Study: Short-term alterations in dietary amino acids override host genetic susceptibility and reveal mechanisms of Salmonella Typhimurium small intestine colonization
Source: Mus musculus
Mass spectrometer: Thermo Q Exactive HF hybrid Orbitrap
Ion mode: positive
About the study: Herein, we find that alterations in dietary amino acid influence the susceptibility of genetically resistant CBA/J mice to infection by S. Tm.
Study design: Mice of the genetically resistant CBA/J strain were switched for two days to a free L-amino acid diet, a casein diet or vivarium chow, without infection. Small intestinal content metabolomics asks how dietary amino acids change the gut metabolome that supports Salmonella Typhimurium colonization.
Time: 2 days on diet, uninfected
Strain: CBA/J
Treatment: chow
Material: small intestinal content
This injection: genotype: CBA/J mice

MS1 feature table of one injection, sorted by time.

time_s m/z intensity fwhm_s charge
345 205.0820 4.9e5 5 -
345 745.4274 4.5e5 11 -
345 267.1339 1.8e6 5 1
345 303.0709 1.0e6 4 1
345 245.0769 6.3e5 4 -
346 276.1581 2.3e6 5 2
346 519.1156 8.4e5 6 1
346 404.1863 7.4e5 5 1
346 92.0372 5.3e5 11 -
346 361.1103 4.4e5 3 -
346 342.1295 7.5e5 5 -
346 310.1760 5.9e5 5 -
347 143.0816 9.4e5 5 -
347 138.0551 7.3e5 12 -
347 279.1339 1.3e6 10 1
347 226.0823 4.2e5 20 -
347 433.2656 3.8e5 6 -
348 271.1223 8.9e5 4 -
348 226.1550 5.6e5 5 -
348 239.1503 4.4e5 5 -
348 147.1208 4.4e5 6 1
348 402.1606 3.2e6 11 1
349 122.0712 9.7e5 5 1
349 144.0479 3.6e5 5 -
349 209.1034 2.5e6 4 1
349 221.0922 3.6e5 7 -
350 423.0898 1.3e6 7 1
350 146.1289 9.8e5 6 1
350 205.0708 3.7e5 10 1
351 74.0964 3.3e6 2 -
352 74.0964 3.4e6 2 -
352 303.1551 4.6e5 10 -
353 74.0964 3.4e6 14 -
354 118.0862 2.1e6 6 -
354 168.0657 1.2e6 3 -
354 695.3782 1.1e6 6 1
355 228.1457 3.4e6 6 1
355 486.2922 4.9e5 7 1
356 508.2743 4.7e5 7 1
356 104.0707 5.9e5 6 -
357 168.0656 1.8e6 3 1
357 136.0758 1.4e6 1 -
357 86.0605 9.0e5 3 -
357 223.1078 6.4e5 6 -
358 126.1365 3.3e6 2 -
358 165.0548 2.0e6 1 -
358 189.1235 1.5e6 4 1
358 103.0867 5.7e5 6 -
358 211.1053 5.3e5 5 1
359 119.0491 7.6e5 2 -
359 114.0662 6.6e5 7 -
359 688.3874 5.6e5 7 -
359 411.1849 4.0e5 8 -
359 145.0721 3.5e5 5 -
359 147.0441 7.9e5 2 -
359 326.1684 3.9e5 8 -
360 123.0440 2.1e6 6 -
360 147.0441 1.1e6 1 -
360 260.1605 7.6e5 8 -
360 150.0774 4.8e5 5 -
361 512.2692 4.8e5 6 1
361 183.0847 3.3e6 4 1
361 306.1447 1.0e6 5 -
361 600.2915 8.3e5 5 1
361 353.1793 3.7e5 6 1
361 147.0441 1.2e6 3 1
361 91.0546 7.1e5 6 -
361 95.0494 5.3e5 6 -
362 119.0491 1.1e6 3 1
362 224.1394 9.5e5 6 1
362 204.0632 6.1e5 4 1
362 213.1234 1.1e6 8 1
363 138.1027 2.4e6 5 1
363 367.1951 3.9e5 6 -
363 359.2287 1.5e6 4 1
363 158.0925 7.4e5 4 1
363 345.2132 6.4e5 4 1
363 401.2394 5.4e5 9 1
363 330.2022 4.4e5 10 1
363 426.1747 3.9e5 5 -
363 217.1184 3.8e5 6 -
363 255.0976 8.7e5 6 -
363 123.0552 5.0e5 5 -
363 119.0899 1.5e6 2 -
363 381.2107 1.1e6 5 -
363 202.0711 8.2e5 5 1
363 73.0841 4.9e5 7 -
364 174.1126 1.8e6 2 -
364 154.0499 4.9e5 6 -
364 837.4145 4.8e5 4 1
364 357.2130 4.1e5 9 1
364 959.5208 3.7e5 5 1
364 160.0969 2.9e6 3 1
364 271.1400 9.4e5 4 1
364 148.0605 8.7e5 4 -
364 316.1867 6.8e5 9 -
364 92.0372 5.5e5 26 -
364 592.3089 2.2e6 4 1
364 289.1394 2.0e6 3 1
364 158.0925 1.0e6 6 -
364 702.3067 7.0e5 6 -
364 297.1445 6.0e5 10 -
364 836.9129 5.5e5 4 1
364 825.9220 5.1e5 4 2
364 511.2511 3.8e5 5 1
364 583.3062 3.6e5 4 1
365 847.9039 6.3e5 4 2
365 160.0969 3.2e6 3 1
365 423.2213 7.2e5 9 1
365 174.1126 3.0e6 5 1
365 614.2909 2.1e6 4 1
365 533.2331 5.5e5 5 1
365 858.8948 4.1e5 2 2
365 722.3155 4.0e5 5 1
365 277.0894 3.9e5 3 -
366 495.2966 1.4e6 5 1
366 162.1125 9.6e5 3 -
366 347.0948 6.9e5 4 1
366 869.8860 5.5e5 1 2
366 251.1366 1.4e6 4 1
366 636.2729 9.3e5 2 1
366 226.0451 3.8e5 2 -
366 217.0684 2.2e6 3 1
366 182.0790 1.0e6 3 -
367 162.0503 1.1e6 2 1
367 170.1005 4.7e5 2 -
367 105.0369 7.1e5 3 -
367 196.1810 7.2e5 3 -
367 196.0946 1.4e6 3 -
367 122.0634 8.6e5 4 1
368 245.1496 1.0e6 6 1
368 184.0582 3.6e5 20 -
368 196.1809 7.3e5 3 1
368 74.0964 3.2e6 8 -
368 165.1314 1.8e6 5 1
369 173.1733 5.9e5 5 1
369 162.1125 2.8e6 5 1
369 170.1628 8.9e5 6 -
369 187.1078 3.7e5 6 -
370 70.0652 4.4e5 7 1
371 117.0739 5.9e5 7 1
371 1008.8063 3.7e5 9 -
371 261.1383 3.6e5 4 -
372 160.0346 2.9e6 4 1
372 227.9548 2.0e6 2 -
372 838.8379 2.7e6 6 -
372 872.8316 7.8e5 8 -
372 263.1366 6.5e5 5 -
372 296.0093 9.9e5 5 -
372 736.8568 9.6e5 8 -
373 804.8441 9.3e5 7 -
373 668.8694 6.5e5 6 -
373 906.8253 1.9e6 6 1
373 974.8128 1.3e6 7 -
373 1042.8001 6.9e5 6 1
373 940.8189 5.5e5 8 1
373 839.8412 4.9e5 5 1
374 169.9859 1.1e6 2 -
374 213.1234 5.1e5 6 -
374 635.8793 5.5e5 5 1
374 243.1340 4.1e5 10 1
374 226.9462 4.0e5 2 -
375 169.9859 1.4e6 2 -
375 655.3335 8.2e5 6 -
375 305.9605 7.2e5 4 -
375 373.9479 3.9e5 4 -
375 225.1459 1.3e6 2 -
375 148.0039 5.8e5 5 -
375 237.9732 4.3e5 4 -
375 215.1391 6.9e5 7 1
376 74.0964 2.9e6 2 -
376 270.1560 2.4e6 5 1
376 154.0951 1.2e6 5 -
376 132.1132 6.0e5 3 1
377 126.0219 2.0e6 4 -
377 162.1125 2.2e6 2 -
378 217.0697 5.3e5 5 1
378 74.0964 3.1e6 4 -
378 879.4291 6.5e5 4 2
378 699.3402 3.8e5 5 2
378 184.0945 7.5e5 7 -
378 890.4201 4.3e5 3 2
379 162.1125 2.5e6 2 1
379 868.4382 1.0e6 4 2
379 857.4474 1.5e6 5 2
379 118.0862 8.5e5 1 -
380 162.1126 2.4e6 2 -
380 160.0969 7.1e5 5 1
380 200.1395 5.5e5 5 -
380 757.3701 6.3e5 5 1
381 205.0684 1.7e6 1 -
381 118.0862 8.8e5 2 -
383 319.0999 3.5e5 7 1
383 162.1126 2.1e6 2 -
383 118.0862 8.6e5 3 -
384 74.0964 3.0e6 1 -
384 187.1079 6.7e5 3 -
385 162.1125 2.2e6 4 -
385 153.1585 8.1e5 2 -
385 187.1078 7.7e5 1 -
385 290.1710 4.4e5 8 -
385 280.1292 5.4e5 6 1
386 266.1598 2.1e6 5 1
386 387.1471 9.3e5 4 1
386 317.1820 1.5e6 7 1
386 221.0423 4.5e5 5 -
387 153.1585 2.5e6 2 -
387 74.0964 3.2e6 5 -
388 203.0527 2.9e6 4 1
388 331.1975 4.3e5 7 1
389 143.0816 1.4e6 3 -
389 339.1639 1.4e6 8 1
389 92.0372 4.7e5 46 -
389 353.1794 4.6e5 5 1
389 295.1289 3.9e5 6 1
389 246.1449 1.5e6 13 -
390 209.1034 8.4e5 5 1
390 244.1115 7.0e5 6 1
390 215.1333 4.1e5 2 -
390 154.1618 4.0e5 5 -
390 258.1197 3.7e5 4 -
390 147.1208 3.6e5 5 -
390 268.1268 2.7e6 6 1
390 114.0662 4.3e5 6 -
391 74.0964 3.2e6 2 -
391 199.1079 5.4e5 6 1
391 460.2765 4.1e5 6 -
392 95.0607 5.3e5 6 -
393 156.0326 2.2e6 5 -
393 178.0146 6.1e5 6 -
393 241.0795 5.1e5 8 -
393 199.9965 3.8e5 6 -
394 219.0977 5.5e5 8 1
394 472.2767 1.1e6 6 -
394 208.1810 8.6e5 5 -
394 268.1372 4.9e5 6 -
394 239.1140 9.4e5 6 1
395 74.0964 3.1e6 2 -
395 225.1459 7.3e5 6 1
396 266.0748 6.3e5 8 -
396 494.2587 2.0e6 6 1
396 219.1341 3.2e6 6 1
396 241.1159 2.0e6 6 1
397 212.0895 6.8e5 5 1
397 312.1529 8.5e5 5 1
397 346.1973 4.2e5 6 1
398 302.1711 6.5e5 6 1
398 609.3220 5.5e5 5 -
398 324.1528 5.4e5 5 1
398 253.1184 4.9e5 7 -
398 587.3400 4.4e5 6 -
398 884.4380 4.3e5 5 2
398 365.1055 4.0e5 4 1
398 311.1794 3.7e5 8 -
398 321.1157 1.3e6 4 1
398 204.0562 4.7e5 4 -
398 187.1079 3.2e6 2 -
398 189.1235 2.4e6 1 -
398 310.1762 2.1e6 8 -
398 294.1547 7.9e5 19 -
398 155.0816 6.4e5 6 1
399 383.1160 4.4e5 3 -
400 509.2763 5.6e5 5 1
400 328.1867 2.0e6 7 1
400 637.3168 6.5e5 5 1
400 616.3665 6.0e5 5 1
400 333.1557 4.4e5 5 1
400 638.3483 4.3e5 4 1
400 353.1795 3.3e6 5 1
400 184.0719 2.1e6 2 1
400 197.0898 7.7e5 6 1
401 211.0715 4.8e5 5 1
401 141.0659 4.7e5 6 -
401 482.2586 4.4e5 5 1
401 282.1424 3.9e5 7 1
401 130.0500 2.0e6 2 -
401 206.0538 6.0e5 5 1
401 400.1615 3.7e5 5 -
401 211.1054 2.1e6 2 -
401 175.1079 1.6e6 3 -
401 207.0799 3.6e5 5 -
402 331.1975 1.9e6 6 1
402 615.3348 6.5e5 6 -
402 724.3512 4.5e5 5 1
402 460.2765 4.4e5 6 1
402 401.2394 4.6e5 5 -
402 211.1054 2.1e6 3 1
403 260.1605 4.7e5 6 1
403 875.4959 5.9e5 6 -
403 188.1030 8.1e5 6 1
403 175.1079 2.0e6 6 -
403 118.0862 9.3e5 88 -
404 853.5139 4.2e5 6 1
404 143.0816 2.0e6 2 1
404 258.1561 6.5e5 6 -
404 154.0976 9.0e5 6 1
404 731.3542 8.1e5 6 1
405 456.2815 6.9e5 7 1
405 743.3544 4.9e5 4 1
405 721.3724 3.8e5 5 1
405 807.3880 3.5e5 5 -
405 143.0816 2.2e6 1 -
405 478.2636 1.1e6 7 -
406 261.1445 9.7e5 11 -
406 201.9839 1.0e6 1 -
406 312.1528 6.7e5 4 1
406 362.1920 5.0e5 6 -
407 290.1710 1.0e6 5 1
407 478.8000 4.9e5 6 1
407 258.1312 3.7e5 4 1
407 148.0427 1.1e6 5 1
407 215.1504 2.4e6 5 -
407 292.2019 1.5e6 5 1
408 134.0812 1.5e6 6 -
408 294.1448 5.8e5 4 1
408 344.1816 6.1e5 12 -
409 266.1598 2.1e6 5 1
409 343.1975 4.1e5 16 -
409 495.3289 4.7e5 5 1
409 276.1554 1.2e6 8 1
409 458.2608 4.4e5 5 1
409 237.1347 4.0e5 6 -
410 219.0105 4.9e5 5 -
410 319.1400 4.2e5 5 -
411 320.1241 1.1e6 5 1
411 617.3205 6.9e5 5 2
411 305.1343 7.7e5 4 1
411 315.1662 7.3e5 5 1
411 212.1031 1.4e6 5 1
412 616.8190 1.1e6 5 -
412 385.2193 5.3e5 7 1
412 185.1398 3.8e5 6 -
413 186.1239 6.4e5 5 -
413 327.1162 3.8e5 6 1
413 259.1038 7.9e5 5 1
413 260.1606 5.9e5 5 -
413 203.1140 3.9e5 5 -
414 190.0976 3.2e6 4 1
414 277.1183 8.1e5 6 -
414 615.3249 6.0e5 5 1
414 290.1347 4.3e5 6 -
415 318.1660 1.3e6 7 1
415 240.0360 5.1e5 5 -
415 258.1086 3.2e6 6 1
415 295.1290 3.0e6 5 -
415 280.0904 1.0e6 5 1
415 342.1297 7.5e5 6 1
415 321.1156 6.4e5 5 1
415 357.2131 5.7e5 9 -
415 246.1450 3.4e6 2 -
415 534.1908 5.4e5 3 1
415 859.9662 3.8e5 4 2
416 229.1185 1.3e6 6 1
416 877.4528 6.8e5 7 -
416 296.1322 4.4e5 5 -
416 850.4484 3.8e5 5 2
416 293.0633 4.6e5 4 1
416 531.1898 7.1e5 3 1
416 687.3824 4.8e5 4 1
416 230.1137 1.2e6 7 1
416 255.1075 9.4e5 4 1
416 984.4874 8.4e5 5 2
416 876.9512 6.7e5 8 1
416 300.1654 6.6e5 4 1
416 268.1268 6.3e5 4 -
416 348.1765 4.7e5 5 -
417 272.1340 1.2e6 5 1
417 303.1663 6.8e5 10 1
417 256.0816 1.4e6 4 1
417 388.1350 5.6e5 4 1
417 124.0394 4.3e5 4 -
417 325.1481 4.3e5 7 -
417 216.0980 5.5e5 4 1
417 228.1344 5.5e5 4 -
418 217.1297 2.5e6 1 -
419 206.1653 1.9e6 2 -
419 219.1340 9.8e5 6 -
419 269.1107 5.3e5 8 1
419 164.0918 4.8e5 5 -
419 485.2507 2.4e6 5 1
419 902.2317 5.9e5 5 -
419 902.4824 1.3e6 5 2
419 902.7330 1.3e6 5 -
419 301.1505 9.4e5 6 -
420 285.1597 5.4e5 6 -
420 317.1607 4.1e5 4 -
420 903.2344 6.1e5 5 -
420 206.1652 2.6e6 4 1
420 292.2018 1.3e6 6 1
420 154.0587 6.1e5 2 -
421 126.1026 1.1e6 3 1
421 133.0738 1.1e6 6 1
421 136.0482 3.8e5 5 -
421 367.2048 2.5e6 5 -
421 154.0587 7.3e5 2 -
421 114.0662 5.4e5 4 -
422 205.1184 1.1e6 3 1
422 145.0972 9.5e5 2 -
422 368.2082 5.1e5 5 1
422 90.0553 2.8e6 2 -
